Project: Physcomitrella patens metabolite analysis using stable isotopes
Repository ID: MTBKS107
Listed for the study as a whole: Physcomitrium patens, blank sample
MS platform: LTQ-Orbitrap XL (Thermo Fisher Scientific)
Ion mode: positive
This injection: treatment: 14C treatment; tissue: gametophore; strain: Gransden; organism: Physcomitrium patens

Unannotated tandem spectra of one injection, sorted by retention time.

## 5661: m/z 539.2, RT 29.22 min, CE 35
	197.1/743
	198.1/624
	207.2/872
	208.2/999
	209.2/357
	273.1/364
	274.2/566
	292.2/406
	456.3/656
	457.3/971

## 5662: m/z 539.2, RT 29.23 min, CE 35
	189.2/424
	197.1/675
	198.2/332
	207.1/999
	208.2/574
	273.2/402
	274.2/374
	291.2/327
	456.3/882
	522.0/319

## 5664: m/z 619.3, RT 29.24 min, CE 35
	439.3/82
	456.2/310
	457.3/219
	482.3/124
	483.3/82
	574.3/110
	591.2/437
	592.2/504
	601.2/674
	602.3/999

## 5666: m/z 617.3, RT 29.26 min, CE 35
	456.1/207
	457.2/70
	480.2/71
	481.2/59
	482.2/94
	573.2/60
	591.2/369
	592.3/185
	601.2/999
	602.2/358

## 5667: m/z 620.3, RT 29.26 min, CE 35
	439.3/72
	456.3/265
	457.2/184
	482.3/110
	573.3/73
	574.3/121
	591.2/334
	592.3/509
	601.2/531
	602.2/999

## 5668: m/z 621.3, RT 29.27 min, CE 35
	439.2/45
	456.3/62
	457.2/140
	458.3/98
	483.2/72
	575.4/116
	592.4/269
	593.2/279
	602.4/579
	603.2/999

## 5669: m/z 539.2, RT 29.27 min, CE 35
	189.1/348
	197.1/814
	198.1/330
	207.2/999
	208.2/668
	274.3/453
	291.1/395
	292.2/342
	456.2/949
	522.3/497

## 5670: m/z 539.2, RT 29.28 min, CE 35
	190.1/363
	197.2/682
	198.1/512
	207.1/672
	208.2/977
	209.2/408
	292.2/424
	456.3/489
	457.3/999
	523.2/799

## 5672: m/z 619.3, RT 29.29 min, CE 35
	456.1/203
	457.2/76
	480.2/108
	481.2/83
	482.2/103
	573.3/74
	591.2/340
	592.2/192
	601.2/999
	602.3/382

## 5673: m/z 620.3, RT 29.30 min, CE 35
	456.2/286
	457.2/227
	482.2/173
	483.2/101
	573.3/83
	574.3/119
	591.2/426
	592.3/507
	601.2/726
	602.2/999

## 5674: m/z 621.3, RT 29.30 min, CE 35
	456.2/90
	457.2/180
	458.2/104
	483.2/86
	574.3/76
	575.3/96
	592.2/319
	593.2/328
	602.2/523
	603.2/999

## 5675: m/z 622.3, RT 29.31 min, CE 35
	457.2/68
	458.2/138
	459.2/88
	483.3/51
	484.2/54
	576.3/95
	593.4/254
	594.3/306
	603.3/406
	604.3/999

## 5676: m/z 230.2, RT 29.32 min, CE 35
	212.1/999

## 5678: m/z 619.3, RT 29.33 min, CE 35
	456.1/180
	457.2/74
	480.2/102
	481.2/85
	482.2/101
	573.2/70
	591.2/344
	592.3/164
	601.1/999
	602.2/401

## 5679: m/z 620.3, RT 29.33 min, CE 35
	456.2/213
	457.2/187
	471.2/57
	482.2/113
	483.2/101
	574.3/116
	591.2/225
	592.2/472
	601.2/376
	602.2/999

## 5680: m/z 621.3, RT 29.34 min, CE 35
	456.4/102
	457.3/175
	458.2/116
	483.2/91
	574.2/56
	575.3/109
	592.2/263
	593.3/395
	602.2/476
	603.2/999

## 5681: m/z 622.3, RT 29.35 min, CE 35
	440.3/47
	457.3/73
	458.2/124
	459.3/89
	484.3/56
	576.3/88
	593.2/144
	594.2/389
	603.4/307
	604.2/999

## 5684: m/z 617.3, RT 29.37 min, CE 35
	456.2/166
	457.2/70
	480.2/80
	481.3/75
	482.2/81
	573.3/81
	591.1/331
	592.2/182
	601.1/999
	602.3/377

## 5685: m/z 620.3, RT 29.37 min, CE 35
	456.2/216
	457.2/196
	482.2/124
	483.2/81
	573.4/78
	574.3/103
	591.2/381
	592.2/467
	601.2/590
	602.2/999

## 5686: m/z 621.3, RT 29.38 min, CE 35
	456.3/52
	457.2/175
	458.2/113
	483.2/74
	484.2/48
	575.3/90
	592.2/181
	593.2/367
	602.2/300
	603.2/999

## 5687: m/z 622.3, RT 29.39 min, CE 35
	457.2/94
	458.3/131
	459.2/91
	483.2/43
	484.2/70
	576.3/104
	593.2/115
	594.2/413
	603.4/231
	604.2/999

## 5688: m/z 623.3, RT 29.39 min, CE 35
	458.2/84
	459.2/116
	460.3/73
	484.4/50
	485.2/47
	577.2/117
	594.3/120
	595.2/426
	604.7/441
	605.3/999

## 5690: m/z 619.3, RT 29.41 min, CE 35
	456.1/246
	480.2/180
	481.2/115
	482.2/134
	591.2/419
	592.2/191
	599.2/89
	600.6/226
	601.3/999
	602.3/423

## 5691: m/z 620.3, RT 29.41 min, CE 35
	438.2/74
	456.2/222
	457.1/163
	482.2/154
	483.3/93
	574.2/112
	591.2/329
	592.2/433
	601.2/504
	602.2/999

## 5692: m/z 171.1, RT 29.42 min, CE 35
	72.0/153
	73.0/72
	89.0/999
	90.0/695
	154.2/31
	155.1/33

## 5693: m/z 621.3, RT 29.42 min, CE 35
	456.4/84
	457.2/141
	458.2/125
	483.2/111
	484.3/79
	575.3/103
	592.2/189
	593.2/381
	602.2/368
	603.2/999

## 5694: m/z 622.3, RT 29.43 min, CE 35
	457.4/94
	458.2/129
	459.2/128
	484.3/112
	485.3/91
	576.3/138
	593.4/164
	594.3/461
	603.7/554
	604.3/999

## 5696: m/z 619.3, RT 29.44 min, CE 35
	456.2/246
	480.1/310
	481.2/197
	482.2/168
	591.1/369
	592.1/231
	599.2/126
	600.3/148
	601.2/999
	602.3/441

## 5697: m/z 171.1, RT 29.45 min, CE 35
	72.0/150
	73.1/65
	89.0/999
	90.0/545
	155.1/38

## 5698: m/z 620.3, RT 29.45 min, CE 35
	456.3/179
	457.2/144
	481.2/78
	482.2/223
	483.3/157
	574.4/89
	591.2/229
	592.2/420
	601.3/386
	602.2/999

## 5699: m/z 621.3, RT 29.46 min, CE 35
	457.3/149
	458.2/113
	482.2/109
	483.2/189
	484.1/105
	575.3/91
	592.2/205
	593.3/371
	602.2/377
	603.2/999

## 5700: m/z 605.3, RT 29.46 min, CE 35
	289.2/36
	315.2/147
	424.2/29
	440.3/43
	442.2/186
	452.2/194
	468.2/999
	573.3/34
	577.3/82
	587.3/172

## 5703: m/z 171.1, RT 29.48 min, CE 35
	72.0/180
	73.0/82
	89.0/999
	90.0/634
	154.2/23
	155.2/27

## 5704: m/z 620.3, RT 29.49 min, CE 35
	456.2/140
	457.2/157
	481.4/74
	482.2/185
	483.3/148
	574.3/89
	591.3/191
	592.3/403
	601.3/339
	602.3/999

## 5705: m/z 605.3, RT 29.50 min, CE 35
	289.2/47
	315.1/157
	424.3/31
	442.3/192
	452.2/225
	467.7/126
	468.3/999
	573.2/42
	577.4/81
	587.1/220

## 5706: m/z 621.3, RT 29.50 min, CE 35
	457.2/116
	458.2/124
	482.2/86
	483.1/166
	484.2/125
	575.3/92
	592.3/214
	593.2/366
	602.4/299
	603.3/999

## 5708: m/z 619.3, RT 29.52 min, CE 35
	456.1/298
	480.1/407
	481.3/261
	482.2/181
	591.1/473
	592.2/278
	599.2/163
	600.7/423
	601.3/999
	602.3/510

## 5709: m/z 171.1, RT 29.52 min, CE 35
	72.0/158
	73.1/80
	89.0/999
	90.0/631
	126.0/22
	130.9/25
	154.1/30
	155.1/73

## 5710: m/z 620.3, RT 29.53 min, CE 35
	439.3/75
	456.4/147
	457.2/138
	482.2/142
	483.3/138
	574.2/99
	591.3/175
	592.2/373
	601.3/349
	602.2/999

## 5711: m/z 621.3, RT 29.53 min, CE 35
	456.2/36
	457.2/88
	458.2/78
	482.3/37
	483.3/95
	484.3/70
	575.3/77
	592.7/113
	593.3/231
	603.2/999

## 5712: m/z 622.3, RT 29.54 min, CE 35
	457.2/40
	458.2/85
	459.2/87
	483.2/48
	484.1/72
	485.2/55
	576.2/70
	593.2/70
	594.2/363
	604.1/999

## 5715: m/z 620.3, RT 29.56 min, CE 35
	456.3/132
	457.2/170
	471.3/48
	482.2/107
	483.2/132
	574.3/96
	591.2/136
	592.3/435
	601.4/343
	602.3/999

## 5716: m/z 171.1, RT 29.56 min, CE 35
	72.1/164
	73.1/73
	89.0/999
	90.1/594
	126.1/64
	130.4/27
	131.1/39
	144.1/34
	154.2/104
	155.1/138

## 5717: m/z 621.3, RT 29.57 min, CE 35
	456.2/65
	457.2/95
	458.2/103
	483.2/101
	484.3/71
	575.3/89
	592.2/95
	593.2/395
	602.5/252
	603.3/999

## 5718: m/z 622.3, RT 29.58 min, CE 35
	457.4/62
	458.3/83
	459.3/90
	484.3/89
	485.3/62
	576.3/67
	593.6/152
	594.3/295
	603.6/174
	604.3/999

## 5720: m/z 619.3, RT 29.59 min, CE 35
	456.3/158
	480.1/233
	481.2/164
	482.2/142
	591.2/410
	592.3/192
	599.2/132
	600.4/257
	601.3/999
	602.2/445

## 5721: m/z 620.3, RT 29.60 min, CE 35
	439.3/39
	456.2/85
	457.2/145
	482.2/74
	483.2/106
	574.3/69
	591.3/83
	592.3/377
	601.3/167
	602.2/999

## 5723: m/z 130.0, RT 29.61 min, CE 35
	74.1/36
	84.0/999
	86.0/22
	102.1/26
	112.0/28

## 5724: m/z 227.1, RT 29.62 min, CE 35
	169.1/273
	185.2/23
	195.1/999
	209.2/106
	211.0/43

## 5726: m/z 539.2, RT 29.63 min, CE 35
	197.2/978
	198.1/516
	207.2/735
	208.2/639
	274.2/410
	275.2/999
	291.2/501
	292.2/434
	293.2/439
	457.2/460

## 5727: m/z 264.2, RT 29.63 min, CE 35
	219.2/999

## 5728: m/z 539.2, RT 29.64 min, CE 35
	189.2/338
	197.1/999
	198.2/539
	207.2/913
	208.2/614
	273.1/555
	274.2/516
	292.2/422
	456.3/803
	522.3/350

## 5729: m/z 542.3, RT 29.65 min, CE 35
	197.1/353
	198.1/484
	208.2/444
	209.2/334
	275.2/999
	276.2/523
	293.2/377
	457.3/430
	458.3/337
	524.2/292

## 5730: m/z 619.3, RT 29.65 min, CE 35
	398.3/33
	428.3/40
	438.2/61
	456.1/172
	470.2/42
	482.2/95
	573.2/92
	583.1/34
	591.2/395
	601.2/999

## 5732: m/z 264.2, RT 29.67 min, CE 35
	149.1/59
	219.2/999
	220.3/46

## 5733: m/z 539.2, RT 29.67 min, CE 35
	197.1/658
	198.2/597
	207.2/623
	208.2/598
	274.2/507
	275.2/999
	292.2/364
	293.2/381
	456.3/400
	457.3/594

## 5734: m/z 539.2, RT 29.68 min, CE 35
	189.2/383
	197.1/928
	198.1/470
	207.2/999
	208.2/562
	273.1/492
	274.2/525
	291.4/372
	292.3/299
	456.3/868

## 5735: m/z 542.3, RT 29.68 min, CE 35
	197.1/413
	198.1/522
	207.2/341
	208.2/495
	209.2/353
	275.2/999
	276.2/435
	293.2/406
	457.2/480
	458.2/388

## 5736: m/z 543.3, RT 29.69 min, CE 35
	198.1/780
	199.2/598
	208.1/581
	209.2/731
	275.3/999
	276.2/995
	277.3/590
	458.2/797
	459.2/763
	525.2/538

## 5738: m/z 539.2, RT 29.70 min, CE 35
	197.1/999
	198.1/672
	207.1/901
	208.2/573
	273.2/417
	274.2/425
	275.1/593
	291.1/388
	292.2/480
	456.2/443

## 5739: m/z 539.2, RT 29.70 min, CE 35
	189.2/363
	197.1/999
	198.2/537
	207.1/934
	208.2/580
	273.2/472
	274.2/556
	291.2/388
	292.2/403
	456.3/780

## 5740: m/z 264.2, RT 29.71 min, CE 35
	219.2/999

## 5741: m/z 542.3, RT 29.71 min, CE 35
	197.1/527
	198.2/735
	199.2/430
	208.2/665
	209.1/440
	275.2/999
	276.2/570
	293.2/452
	457.2/461
	458.2/476

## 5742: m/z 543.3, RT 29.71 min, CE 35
	198.1/887
	199.1/939
	208.2/731
	209.2/928
	275.2/852
	276.2/999
	277.2/626
	458.2/749
	459.3/792
	525.3/789

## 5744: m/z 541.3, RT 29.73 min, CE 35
	197.1/999
	198.1/643
	207.2/745
	208.2/712
	273.2/449
	274.2/383
	275.2/602
	292.2/398
	456.2/362
	457.2/423

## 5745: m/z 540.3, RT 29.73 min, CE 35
	189.2/351
	197.1/999
	198.2/493
	207.2/823
	208.2/591
	273.2/437
	274.2/441
	291.2/302
	292.2/361
	456.2/809

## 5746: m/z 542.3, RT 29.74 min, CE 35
	197.2/499
	198.2/751
	199.2/416
	208.2/664
	209.2/434
	275.2/999
	276.2/410
	293.2/470
	457.3/617
	458.2/500

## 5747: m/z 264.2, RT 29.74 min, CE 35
	219.2/999

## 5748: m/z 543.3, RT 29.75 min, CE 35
	198.2/999
	199.2/779
	208.2/899
	209.1/848
	275.2/949
	276.2/926
	277.3/557
	458.3/936
	459.4/611
	525.2/727

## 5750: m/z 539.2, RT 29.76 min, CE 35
	197.1/999
	198.1/679
	207.2/804
	208.2/641
	273.1/460
	274.2/516
	275.3/476
	291.2/425
	292.2/443
	456.2/482

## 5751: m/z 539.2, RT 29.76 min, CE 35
	189.1/438
	197.1/999
	198.1/490
	207.1/980
	208.2/659
	273.2/640
	274.3/483
	291.1/378
	292.2/388
	456.3/891

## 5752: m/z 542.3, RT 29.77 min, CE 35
	197.1/561
	198.1/977
	199.2/489
	208.2/807
	209.2/597
	275.2/999
	276.2/541
	293.1/506
	457.3/713
	458.2/623

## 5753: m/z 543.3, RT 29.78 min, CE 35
	198.1/524
	199.1/579
	208.2/525
	209.1/555
	210.2/414
	275.2/543
	276.2/745
	294.1/454
	458.3/505
	525.3/999

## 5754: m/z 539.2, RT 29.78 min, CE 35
	179.2/173
	189.2/403
	197.1/994
	207.2/999
	273.1/788
	291.1/527
	455.3/765
	495.3/111
	503.2/107
	521.2/336

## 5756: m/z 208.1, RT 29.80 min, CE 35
	133.2/46
	151.1/89
	161.1/158
	162.1/159
	171.1/93
	172.1/91
	189.1/912
	190.1/999
	191.1/259
	193.0/285

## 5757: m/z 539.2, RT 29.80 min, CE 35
	197.2/861
	198.2/713
	207.2/703
	208.3/926
	274.3/664
	275.3/999
	293.3/554
	457.3/899
	497.3/489
	523.3/610

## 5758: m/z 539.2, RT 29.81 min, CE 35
	189.2/413
	197.1/999
	198.2/503
	207.2/986
	208.2/551
	273.2/541
	274.3/574
	291.2/396
	456.4/947
	522.1/779

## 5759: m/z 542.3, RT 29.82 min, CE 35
	198.1/796
	199.1/515
	208.2/796
	209.2/609
	275.2/819
	276.3/610
	293.3/556
	457.2/520
	458.2/774
	524.1/999

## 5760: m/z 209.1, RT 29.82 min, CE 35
	109.2/27
	149.1/40
	162.2/37
	163.2/148
	165.1/30
	167.2/23
	173.1/99
	181.2/24
	191.1/999
	193.0/690

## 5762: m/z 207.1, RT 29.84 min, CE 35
	113.1/46
	161.1/131
	162.1/138
	163.1/57
	171.2/81
	172.1/91
	189.1/735
	190.1/999
	191.1/223
	193.1/98

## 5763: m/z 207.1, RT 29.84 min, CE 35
	149.2/44
	153.1/23
	162.1/27
	163.2/155
	165.2/24
	167.1/29
	173.1/83
	180.9/41
	191.1/999
	193.0/729

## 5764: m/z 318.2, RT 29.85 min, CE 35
	230.1/361
	264.0/899
	279.0/999
	296.0/35
	296.8/108
	302.1/52

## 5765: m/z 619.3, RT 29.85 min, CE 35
	398.2/33
	428.3/27
	438.1/67
	456.1/223
	464.2/59
	470.3/31
	482.1/49
	573.3/103
	591.2/419
	601.2/999

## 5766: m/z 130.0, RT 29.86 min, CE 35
	74.0/34
	84.0/999
	102.1/27
	112.0/21

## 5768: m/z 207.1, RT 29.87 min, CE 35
	151.1/93
	161.1/145
	162.1/178
	163.1/65
	171.1/70
	172.0/104
	189.1/882
	190.1/999
	191.1/400
	193.1/222

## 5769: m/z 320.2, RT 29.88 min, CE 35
	230.2/387
	264.0/999
	279.0/807
	296.1/37
	296.9/77
	301.5/25
	302.3/48

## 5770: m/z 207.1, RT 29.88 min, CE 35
	135.1/22
	149.1/49
	163.1/136
	165.0/32
	173.2/76
	181.2/32
	191.1/965
	193.0/999

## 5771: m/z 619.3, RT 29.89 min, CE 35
	398.3/33
	428.2/35
	438.3/64
	456.2/213
	464.3/45
	470.2/31
	482.2/58
	573.2/102
	591.3/402
	601.2/999

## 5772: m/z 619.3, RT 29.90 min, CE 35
	439.3/47
	456.2/108
	457.3/158
	465.2/38
	483.1/32
	574.3/106
	591.3/108
	592.2/410
	601.2/152
	602.2/999

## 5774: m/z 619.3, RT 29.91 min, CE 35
	438.3/69
	456.1/288
	457.2/114
	482.2/66
	573.2/111
	591.2/433
	592.2/236
	600.7/265
	601.3/999
	602.2/576

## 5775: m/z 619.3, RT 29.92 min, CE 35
	399.3/39
	439.3/58
	456.3/131
	457.2/182
	465.2/41
	574.3/86
	591.3/140
	592.3/414
	601.5/305
	602.3/999

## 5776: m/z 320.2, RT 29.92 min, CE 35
	153.1/51
	214.1/21
	230.2/365
	264.1/999
	279.0/553
	296.7/89
	302.2/68

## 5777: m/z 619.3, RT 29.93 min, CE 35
	439.2/40
	456.2/65
	457.2/117
	458.2/105
	484.2/28
	575.3/98
	592.2/142
	593.3/389
	602.2/231
	603.3/999

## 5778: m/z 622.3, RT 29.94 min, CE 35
	440.2/31
	457.3/77
	458.3/98
	459.2/66
	485.2/32
	576.2/81
	593.5/118
	594.3/336
	603.4/158
	604.3/999

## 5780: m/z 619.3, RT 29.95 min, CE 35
	438.3/68
	456.2/254
	457.2/88
	482.2/54
	573.2/119
	574.2/58
	591.2/345
	592.2/210
	601.2/999
	602.2/527

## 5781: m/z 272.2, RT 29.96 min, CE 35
	109.1/189
	161.2/169
	162.1/254
	175.2/214
	176.2/332
	202.2/276
	215.2/300
	216.2/999
	229.3/244
	230.3/916

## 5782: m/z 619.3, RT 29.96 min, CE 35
	438.4/45
	439.2/53
	456.2/136
	457.2/145
	483.3/41
	574.4/96
	591.4/164
	592.2/372
	601.2/305
	602.2/999

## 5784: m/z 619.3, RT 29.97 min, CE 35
	400.3/38
	456.1/77
	457.2/109
	458.1/116
	472.2/34
	575.4/77
	592.2/113
	593.3/362
	602.5/276
	603.3/999

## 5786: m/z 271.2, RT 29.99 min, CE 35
	109.1/375
	161.1/381
	175.2/370
	176.3/359
	215.2/746
	216.2/999
	217.3/462
	229.2/582
	230.3/806
	231.2/429

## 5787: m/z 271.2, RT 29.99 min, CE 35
	110.0/193
	162.2/292
	163.1/206
	176.2/326
	177.2/266
	203.2/210
	216.2/624
	217.2/999
	230.2/442
	231.2/995

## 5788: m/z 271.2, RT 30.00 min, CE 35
	109.0/213
	121.1/144
	135.1/168
	149.2/139
	161.2/310
	175.2/368
	187.3/159
	201.1/245
	215.2/999
	229.2/826

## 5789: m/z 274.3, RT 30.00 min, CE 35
	163.2/322
	176.2/244
	177.1/388
	178.2/249
	203.3/260
	216.2/256
	217.3/933
	218.3/999
	231.2/809
	232.2/998

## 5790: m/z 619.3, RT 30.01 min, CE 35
	398.2/45
	428.3/38
	438.2/63
	456.2/230
	464.2/48
	470.1/37
	482.2/51
	573.2/87
	591.1/360
	601.2/999

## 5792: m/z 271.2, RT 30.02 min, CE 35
	109.1/440
	161.1/337
	175.2/363
	176.2/390
	215.2/825
	216.2/999
	217.3/461
	229.3/704
	230.2/746
	231.2/503

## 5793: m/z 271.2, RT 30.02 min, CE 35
	110.2/179
	162.2/259
	163.1/200
	176.1/315
	177.2/255
	203.2/233
	216.2/518
	217.2/999
	230.3/428
	231.3/926

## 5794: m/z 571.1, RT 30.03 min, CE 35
	287.2/26
	393.2/262
	394.1/66
	419.1/999
	420.1/251
	435.1/55
	529.1/31
	543.1/21
	571.1/71

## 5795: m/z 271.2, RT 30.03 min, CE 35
	109.1/199
	121.1/156
	135.2/166
	149.1/154
	161.2/324
	175.1/384
	187.1/169
	201.1/253
	215.2/999
	229.2/891

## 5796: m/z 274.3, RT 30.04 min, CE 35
	163.2/401
	176.2/268
	177.1/393
	178.2/290
	203.2/270
	216.3/283
	217.2/960
	218.2/920
	231.2/779
	232.3/999

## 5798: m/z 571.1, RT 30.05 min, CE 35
	287.1/31
	393.1/250
	394.1/82
	395.2/29
	419.1/999
	420.1/314
	421.1/95
	435.1/53
	437.2/23
	529.2/41

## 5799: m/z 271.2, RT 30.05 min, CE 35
	109.2/187
	161.2/191
	162.2/243
	175.1/203
	176.2/381
	202.2/241
	215.2/321
	216.2/999
	229.3/233
	230.2/897

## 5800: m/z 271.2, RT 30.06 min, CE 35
	162.2/184
	163.2/177
	176.2/304
	177.2/322
	203.2/225
	216.2/567
	217.3/945
	230.2/361
	231.3/999
	245.2/185

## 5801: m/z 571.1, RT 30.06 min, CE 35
	393.3/176
	394.2/262
	395.2/72
	419.2/574
	420.1/999
	421.1/323
	436.2/54
	437.1/48
	530.1/52
	571.2/69

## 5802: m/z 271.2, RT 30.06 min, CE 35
	109.1/243
	121.1/138
	135.1/177
	149.1/138
	161.1/281
	175.2/344
	187.2/164
	201.2/266
	215.2/999
	229.3/770

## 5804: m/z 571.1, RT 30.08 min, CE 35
	287.1/31
	393.1/276
	394.1/76
	395.1/22
	419.1/999
	420.1/323
	421.1/91
	435.2/45
	437.1/29
	529.0/44

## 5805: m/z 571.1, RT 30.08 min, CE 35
	393.1/206
	394.1/236
	395.2/73
	419.1/723
	420.1/999
	421.1/282
	435.1/38
	436.1/57
	437.2/44
	571.2/308

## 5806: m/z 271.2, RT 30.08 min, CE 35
	109.1/192
	161.2/173
	162.1/248
	175.2/195
	176.2/341
	202.2/257
	215.3/386
	216.2/993
	229.3/229
	230.2/999

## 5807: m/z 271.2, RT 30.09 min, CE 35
	162.1/259
	163.2/246
	176.2/262
	177.2/241
	202.2/186
	203.2/230
	216.2/507
	217.2/999
	230.2/411
	231.2/975

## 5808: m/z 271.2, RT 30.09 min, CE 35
	109.1/214
	121.0/156
	135.1/177
	149.2/164
	161.2/316
	175.1/407
	187.2/144
	201.2/300
	215.2/999
	229.2/952
